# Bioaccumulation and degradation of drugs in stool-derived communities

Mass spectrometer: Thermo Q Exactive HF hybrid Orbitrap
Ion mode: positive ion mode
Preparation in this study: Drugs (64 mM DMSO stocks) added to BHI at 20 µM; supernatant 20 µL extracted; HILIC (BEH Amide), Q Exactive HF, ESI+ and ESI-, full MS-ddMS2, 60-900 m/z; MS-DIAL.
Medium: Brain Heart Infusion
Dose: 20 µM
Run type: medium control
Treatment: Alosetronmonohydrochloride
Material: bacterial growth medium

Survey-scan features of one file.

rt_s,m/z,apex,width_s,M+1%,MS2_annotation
83,79.022,2.0e7,5,-,
84,227.103,2.4e7,5,12,
86,212.103,6.0e7,8,10,C9H14N3O3+
86,158.081,2.7e7,7,7,C7H12NO3+
86,234.085,5.7e6,7,10,
86,109.076,1.5e7,4,-,C6H9N2+
86,88.112,7.4e6,3,-,C5H14N+
90,79.022,1.7e7,1,-,
90,74.097,4.9e6,2,-,
91,163.133,6.9e6,86,-,
92,184.064,2.8e7,7,6,C5H14NO4S+
92,132.102,1.2e7,6,-,C6H14NO2+
92,245.095,2.8e7,7,9,C10H17N2O3S+
93,88.112,1.3e7,6,7,C5H14N+
93,124.087,1.1e7,7,-,C6H10N3+
94,105.070,1.1e7,2,-,C8H9+
95,226.119,1.1e7,7,10,C10H16N3O3+
95,295.155,5.5e8,12,18,alosetron; C17H18N4O [M+H]+
95,201.102,2.6e7,12,13,C12H13N2O+
95,73.788,6.6e6,12,-,
96,109.076,2.0e7,8,-,C6H9N2+
97,136.062,2.8e8,2,-,C5H6N5+
97,328.187,1.1e7,5,17,C15H26N3O5+
98,137.059,6.6e6,5,7,
99,136.062,3.7e8,3,5,C5H6N5+
99,378.189,1.1e7,4,16,
99,485.261,9.0e6,4,29,
99,153.102,8.0e6,7,8,C8H13N2O+
99,243.134,6.7e7,5,12,
99,105.070,2.8e7,5,10,C8H9+
99,122.097,2.5e7,5,8,
100,137.065,2.1e7,4,-,
100,79.022,1.8e7,11,-,
100,219.080,1.8e7,4,7,C8H15N2O3S+
100,194.165,9.0e6,5,11,C11H20N3+
100,222.113,5.1e6,5,-,
100,186.087,4.9e6,4,9,C7H12N3O3+
101,272.100,1.2e7,3,11,
101,159.028,4.7e6,3,-,
102,137.046,1.9e8,4,5,
102,206.102,1.1e7,6,-,C8H16NO5+
102,74.097,5.2e6,12,-,
103,404.143,3.2e7,2,15,
103,164.082,3.0e7,4,8,C8H10N3O+
103,200.103,9.3e6,4,8,C8H14N3O3+
103,183.076,6.1e6,4,12,
103,67.025,5.7e6,5,-,
103,268.104,4.9e8,5,10,
103,102.128,1.4e7,10,-,C6H16N+
103,250.105,1.1e7,2,10,
103,269.101,5.4e6,4,-,
104,381.163,5.8e6,4,17,
105,223.144,5.0e6,4,14,C12H19N2O2+
105,60.045,4.9e6,12,-,
105,114.066,1.4e9,4,0,C4H8N3O+
105,227.125,3.5e8,3,8,C8H15N6O2+
105,115.070,6.2e7,4,2,
105,95.061,1.9e7,4,5,
105,115.063,1.4e7,4,5,
105,172.119,8.5e6,3,-,C6H14N5O+
105,228.122,7.7e6,3,-,
105,99.092,6.6e6,3,-,C5H11N2+
106,129.102,1.5e7,4,8,C6H13N2O+
106,117.085,7.9e6,3,-,
106,102.128,1.5e7,9,-,C6H16N+
106,84.081,1.1e7,3,-,
107,86.097,1.1e7,4,6,C5H12N+
107,104.103,7.0e6,2,-,
107,104.112,1.3e7,4,-,
108,113.164,1.6e7,4,5,
108,167.093,9.1e6,4,10,C7H11N4O+
109,104.107,2.5e9,4,0,C5H14NO [M]+
109,105.111,1.4e8,4,3,
109,214.090,4.3e7,42,-,
109,167.118,5.9e6,5,12,
111,311.150,3.1e7,2,18,
111,409.245,6.1e6,3,19,C20H33N4O5+
111,139.087,5.8e6,7,-,C7H11N2O+
111,72.081,5.5e6,3,-,
111,88.112,9.7e6,13,7,
112,79.022,1.0e7,10,-,
112,140.082,7.9e6,3,-,
113,211.119,6.7e6,3,11,C9H15N4O2+
113,194.165,1.9e7,3,12,C11H20N3+
113,124.087,1.3e7,20,7,C6H10N3+
113,602.264,6.5e6,7,32,C29H40N5O7S+
113,153.102,5.0e6,11,-,C8H13N2O+
113,340.187,5.9e6,6,16,
114,166.072,1.5e7,2,6,
114,358.270,8.6e6,4,21,
114,88.076,5.3e6,2,5,
114,154.072,1.6e7,3,6,C5H7N5O [M+H]+
114,277.118,1.3e7,3,14,
114,314.171,7.6e6,4,15,C14H24N3O5+
115,292.129,1.1e7,3,15,C14H18N3O4+
115,156.113,6.0e6,3,8,C7H14N3O+
115,85.133,4.0e7,2,3,
115,273.160,4.7e6,2,20,C16H21N2O2+
115,229.118,7.5e7,4,11,C10H17N2O4+
115,279.170,1.7e7,3,16,
116,457.229,1.5e7,3,21,C20H33N4O8+
116,174.113,8.4e6,3,7,C8H16NO3+
116,121.065,8.9e6,2,10,C8H9O+
117,316.129,2.1e7,2,-,
118,376.223,1.5e7,6,25,
118,74.072,3.4e7,2,3,
118,255.170,1.6e7,3,12,C13H23N2O3+
118,183.113,1.2e7,3,10,
118,209.128,1.0e7,3,13,C11H17N2O2+
118,126.066,5.2e6,2,5,
119,74.072,4.0e7,2,2,
119,194.165,1.8e7,3,12,C11H20N3+
119,90.092,5.6e6,2,5,
119,84.081,4.8e6,6,-,
120,251.150,2.8e8,2,13,
120,130.098,2.7e8,2,0,
120,112.087,3.0e7,2,5,
120,70.066,2.6e7,2,4,
120,344.254,1.5e7,4,20,
120,131.101,1.5e7,2,-,
120,289.155,9.2e6,2,20,C16H21N2O3+
120,211.144,8.6e6,4,12,
120,84.081,7.6e6,2,8,
120,746.419,5.6e6,2,44,
120,496.277,5.0e7,2,26,C23H38N5O7+
120,127.123,1.9e7,3,7,
121,317.134,9.7e6,6,-,C13H21N2O7+
121,237.123,5.0e6,2,16,C12H17N2O3+
121,308.172,2.1e7,2,15,
122,112.051,4.7e7,2,5,
122,342.239,1.1e7,7,19,diprotin A; C17H31N3O4 [M+H]+
122,180.149,7.1e6,3,10,C10H18N3+
122,356.229,5.6e6,2,16,
122,245.186,1.7e8,3,13,C12H25N2O3+
122,473.276,3.0e7,3,27,C25H37N4O5+
122,197.128,5.2e6,3,13,C10H17N2O2+
122,74.061,3.1e7,2,3,
123,74.061,2.8e7,2,4,
123,285.135,2.2e7,2,17,
123,889.482,1.2e7,5,58,
123,265.155,7.8e6,2,15,
123,318.218,7.0e6,2,18,
124,237.135,7.8e6,2,12,C11H17N4O2+
125,269.107,1.6e7,2,11,C11H17N4O2S+
125,308.172,1.4e7,2,14,
125,330.239,7.7e6,3,15,
125,242.114,7.2e6,2,11,C10H16N3O4+
125,636.339,4.9e6,3,42,C34H46N5O7+
125,279.170,2.3e7,3,16,
125,261.090,1.4e7,3,10,C10H17N2O4S+
126,137.046,6.6e6,2,7,
126,318.181,5.0e6,2,19,
126,505.302,1.0e7,3,27,
126,263.142,6.4e6,3,12,C11H23N2O3S+
126,241.155,5.2e6,2,14,C12H21N2O3+
127,427.291,2.2e7,3,22,C21H39N4O5+
127,661.403,6.6e6,2,34,C32H53N8O7+
127,230.113,5.0e6,3,-,
127,235.119,1.5e9,2,12,
127,236.116,1.9e7,2,-,
127,469.231,1.0e7,2,23,C22H29N8O4+
127,237.135,2.5e7,2,13,
127,160.133,1.9e7,3,9,C8H18NO2+
128,627.350,3.3e7,3,38,
128,328.223,1.3e7,4,17,
128,270.192,8.5e7,2,11,C12H24N5O2+
128,111.044,2.4e7,2,6,C6H7O2+
128,195.113,5.4e6,6,12,C10H15N2O2+
128,357.228,5.2e6,2,22,C20H29N4O2+
128,140.090,4.8e6,2,-,
129,60.056,1.7e7,2,-,
129,116.082,1.2e7,2,-,C4H10N3O+
129,118.086,5.6e6,14,-,
130,146.118,9.3e6,3,5,C7H16NO2+
130,229.097,5.2e6,2,11,
130,439.292,1.7e7,5,23,C22H39N4O5+
130,491.287,3.4e7,3,30,
130,231.113,1.4e7,2,13,
131,316.223,4.8e6,3,18,C15H30N3O4+
131,242.186,5.4e7,3,13,C12H24N3O2+
131,362.208,5.2e6,2,21,
132,627.372,7.4e6,2,29,
132,382.220,6.2e6,2,17,
132,152.057,1.2e8,2,5,C5H6N5O+
132,397.208,5.5e7,2,19,
132,304.177,3.2e7,2,15,
132,558.329,1.9e7,3,30,
132,288.149,1.0e7,2,12,
132,118.086,6.5e6,3,-,
133,231.170,1.1e8,4,12,C11H23N2O3+
133,530.298,4.0e7,2,31,C27H40N5O6+
133,265.155,1.5e7,2,16,Valylphenylalanine; C14H20N2O3 [M+H]+
133,300.155,9.8e6,3,15,C13H22N3O5+
134,256.177,2.3e7,2,12,C11H22N5O2+
134,212.103,2.2e7,2,10,C9H14N3O3+
134,301.130,1.0e7,2,14,C15H17N4O3+
135,295.165,5.3e6,3,16,C15H23N2O4+
135,192.087,4.5e7,3,7,C7H14NO5+
135,217.097,7.3e6,2,13,
135,393.223,8.8e6,4,20,C17H33N2O8+
135,263.142,5.9e6,4,-,
136,254.161,1.0e9,2,12,
136,255.158,1.2e7,2,-,
136,63.540,1.2e7,2,-,
136,276.171,1.2e7,2,17,C15H22N3O2+
136,195.113,9.2e6,2,10,C10H15N2O2+
136,63.541,8.3e6,2,-,
136,279.137,4.8e6,2,13,C11H23N2O4S+
136,209.103,1.3e8,2,9,C9H13N4O2+
136,229.064,5.0e6,2,-,C9H13N2O3S+
137,129.102,3.0e7,2,6,
137,328.223,2.3e7,4,18,
137,121.084,1.5e7,1,-,
137,366.179,1.5e7,3,18,
137,385.245,1.1e8,2,19,C18H33N4O5+
137,423.200,5.5e7,2,19,
137,243.053,2.9e7,2,10,
137,461.243,5.9e6,3,24,
137,247.059,5.8e6,2,-,
137,166.086,1.6e9,2,10,Phenylalanine; C9H11NO2 [M+H]+
137,120.081,4.3e8,2,8,C8H10N+
137,205.097,2.6e8,2,11,Tryptophan; C11H12N2O2 [M+H]+
137,188.071,1.1e8,2,11,
137,103.055,3.3e7,2,9,
137,118.065,1.2e7,2,8,
137,461.156,1.0e7,2,25,
137,131.049,8.4e6,2,15,C9H7O+
137,107.049,6.2e6,2,-,
137,167.083,5.6e6,2,-,
138,241.998,7.5e7,2,10,
138,281.009,1.6e7,2,15,
138,293.161,8.2e6,2,14,C14H21N4O3+
138,149.060,7.7e6,2,-,
138,445.033,6.9e6,2,-,
138,228.171,1.3e7,3,15,C11H22N3O2+
138,292.117,1.2e7,2,10,
138,86.097,9.7e7,1,-,C5H12N+
138,122.925,1.3e7,2,-,
138,131.118,4.8e6,2,-,
139,290.847,5.9e6,2,-,
139,208.014,6.7e7,2,6,
139,291.975,8.4e6,2,-,
139,133.099,7.4e6,2,-,
139,375.936,4.7e6,2,-,
140,132.102,1.9e9,2,7,
140,86.097,3.5e8,2,6,C5H12N+
140,263.139,8.7e6,2,15,
140,226.155,1.1e8,4,13,C11H20N3O2+
140,118.086,6.3e6,7,-,
141,320.172,1.1e7,2,15,C15H22N5O3+
141,229.155,1.9e8,2,12,
142,267.111,1.5e7,3,11,
142,212.103,7.1e6,2,9,C9H14N3O3+
142,302.207,6.4e6,2,15,
142,195.088,1.5e7,2,-,C8H11N4O2+
142,148.097,1.5e7,2,8,C6H14NO3+
142,69.070,1.2e7,2,-,
142,207.142,6.3e6,2,-,
142,322.176,5.4e6,2,-,
142,134.107,5.0e6,5,-,
143,133.105,6.9e7,2,3,
143,322.055,1.6e7,2,-,C10H13KN5O5+
143,343.234,5.6e6,2,-,
143,156.042,3.9e7,3,5,
143,284.099,1.7e7,2,11,C10H14N5O5+
144,273.121,2.8e7,2,9,
144,117.728,5.8e6,2,-,
144,118.086,4.9e9,3,4,
144,235.165,3.4e8,2,10,
144,119.090,2.6e8,2,7,
144,352.244,1.2e7,2,-,
144,115.087,6.9e7,2,5,C5H11N2O+
144,345.224,2.3e7,2,-,
144,176.139,9.4e6,4,-,
145,228.146,2.2e7,3,8,
145,693.429,5.1e6,3,38,
145,119.090,1.4e8,2,14,
145,288.192,3.3e7,2,14,C13H26N3O4+
146,576.350,4.0e7,3,35,C28H46N7O6+
146,217.155,3.1e7,3,11,
146,730.359,2.2e7,2,44,C35H52N7O8S+
146,562.291,1.1e7,3,30,C24H44N5O8S+
146,838.446,1.5e7,2,43,
146,133.032,7.7e7,2,5,C5H9O2S+
146,151.062,2.7e7,2,5,
146,104.053,2.5e7,2,-,C4H10NS+
146,152.054,2.1e7,3,7,
146,158.109,1.0e7,3,6,
146,239.114,7.0e6,2,-,C10H15N4O3+
146,385.245,5.4e6,3,25,C18H33N4O5+
146,279.134,5.0e6,3,-,tyrosyl-proline; C14H18N2O4 [M+H]+
147,86.097,1.4e7,3,-,
147,237.123,1.3e7,3,15,C12H17N2O3+
147,267.134,5.5e6,2,16,H-Thr-Phe-OH; C13H18N2O4 [M+H]+
147,619.291,5.2e6,3,34,C29H43N6O7S+
148,652.403,1.1e8,2,35,
148,138.055,3.3e7,2,7,C7H8NO2+
148,758.408,2.0e7,3,43,C37H56N7O10+
148,690.359,9.4e6,3,37,
148,332.218,8.5e6,3,16,
148,144.102,4.1e7,2,7,C7H14NO2+
148,281.150,5.4e6,2,17,Val-Tyr; C14H20N2O4 [M+H]+
149,146.092,4.3e7,2,5,
149,247.111,1.0e7,2,12,
149,674.385,3.0e7,2,34,
149,203.139,2.7e7,2,9,
149,223.108,6.8e6,2,12,
149,330.060,5.5e6,2,10,
149,215.139,3.4e7,3,10,C10H19N2O3+
149,200.139,2.8e7,2,9,C9H18N3O2+
150,90.977,1.4e7,1,-,
150,140.068,5.9e6,2,6,
151,226.951,1.3e8,2,3,
151,90.977,6.7e7,2,1,
151,158.964,3.7e7,2,2,
151,214.130,3.2e7,2,8,C8H16N5O2+
151,362.926,1.6e7,3,5,
151,294.939,1.5e7,3,4,
151,182.081,9.4e6,3,10,
151,226.045,9.4e6,2,8,
151,430.914,9.3e6,3,7,
151,498.901,4.8e6,3,8,
151,162.050,8.9e7,2,5,
151,298.025,2.2e7,2,7,
151,64.016,1.4e7,3,3,
151,230.038,9.5e6,2,8,
151,366.012,5.9e6,2,9,
152,118.086,2.4e8,3,5,
152,72.081,4.7e7,3,5,
152,116.071,3.7e7,1,-,
152,87.044,5.9e6,1,-,
153,130.086,1.3e7,2,-,C6H12NO2+
153,70.066,1.0e7,2,-,
153,158.092,9.4e6,3,7,C6H12N3O2+
153,242.001,6.2e6,2,-,
153,258.156,5.9e6,4,15,C10H20N5O3+
153,309.988,5.7e6,2,-,
153,160.034,2.1e7,2,6,
153,174.014,1.8e7,3,6,
154,162.112,8.9e7,4,7,C7H16NO3+
154,189.123,3.9e7,3,9,
154,455.213,1.3e7,2,22,C20H31N4O8+
154,233.150,8.3e6,3,11,
154,165.131,7.4e6,3,6,
154,477.196,5.4e6,3,28,
154,116.071,4.0e8,3,0,
154,104.071,1.6e8,3,4,C4H10NO2+
154,87.044,3.3e7,3,4,
154,86.060,3.0e7,4,4,C4H8NO+
154,117.074,2.2e7,3,3,
154,70.066,1.4e7,2,5,
154,508.252,7.6e6,3,30,C22H34N7O7+
154,211.105,6.4e6,4,10,
154,604.297,4.8e6,3,40,
154,203.053,1.3e7,2,7,
154,308.158,8.1e6,2,14,C13H23N3NaO4+
154,286.176,6.0e6,3,15,
155,241.116,1.2e7,2,7,
155,409.206,1.0e7,2,17,C17H30N4NaO6+
155,268.127,5.3e6,2,-,
155,373.281,5.2e6,2,19,
155,225.098,5.0e6,2,9,
155,464.248,1.1e7,2,22,C20H35N5NaO6+
155,266.125,9.8e6,2,-,
155,294.155,9.4e6,3,11,
155,387.224,7.3e6,2,21,C17H31N4O6+
156,441.234,1.5e7,2,21,C20H33N4O7+
156,442.266,1.4e7,2,23,C20H36N5O6+
156,259.092,1.3e7,2,9,
156,684.393,9.5e6,2,35,
156,668.361,7.7e6,2,35,
156,585.324,6.3e6,2,29,
156,344.182,2.2e7,2,16,
156,186.124,2.0e7,2,9,C8H16N3O2+
156,706.323,9.8e6,3,37,C32H48N7O9S+
156,143.081,7.0e6,2,-,
156,320.181,5.5e6,4,13,
156,294.145,4.9e6,2,18,
156,642.346,7.4e6,2,28,C28H48N7O10+
156,449.206,6.9e6,2,16,
156,437.214,6.0e6,2,18,C19H29N6O6+
157,187.108,8.5e7,2,8,
157,175.108,7.4e7,2,8,Gly-Val; C7H14N2O3 [M+H]+
157,261.144,8.6e7,3,12,C11H21N2O5+
157,230.150,1.4e7,2,12,C10H20N3O3+
157,169.097,4.8e6,2,11,
157,245.077,4.7e6,2,-,
158,752.922,8.8e6,3,79,
158,219.134,4.2e7,5,10,C9H19N2O4+
159,258.108,1.3e7,2,10,
159,244.140,9.9e6,2,10,C9H18N5O3+
159,450.232,9.2e6,3,22,C19H33N5NaO6+
159,332.182,9.1e6,3,14,
159,696.333,8.2e6,3,40,
159,674.351,3.2e7,3,37,
159,357.213,5.6e6,3,17,
159,176.092,1.6e8,2,7,C7H13NO4 [M+H]+
159,260.161,5.5e7,3,11,
159,428.250,3.7e7,3,19,C19H34N5O6+
159,189.123,2.3e7,2,8,
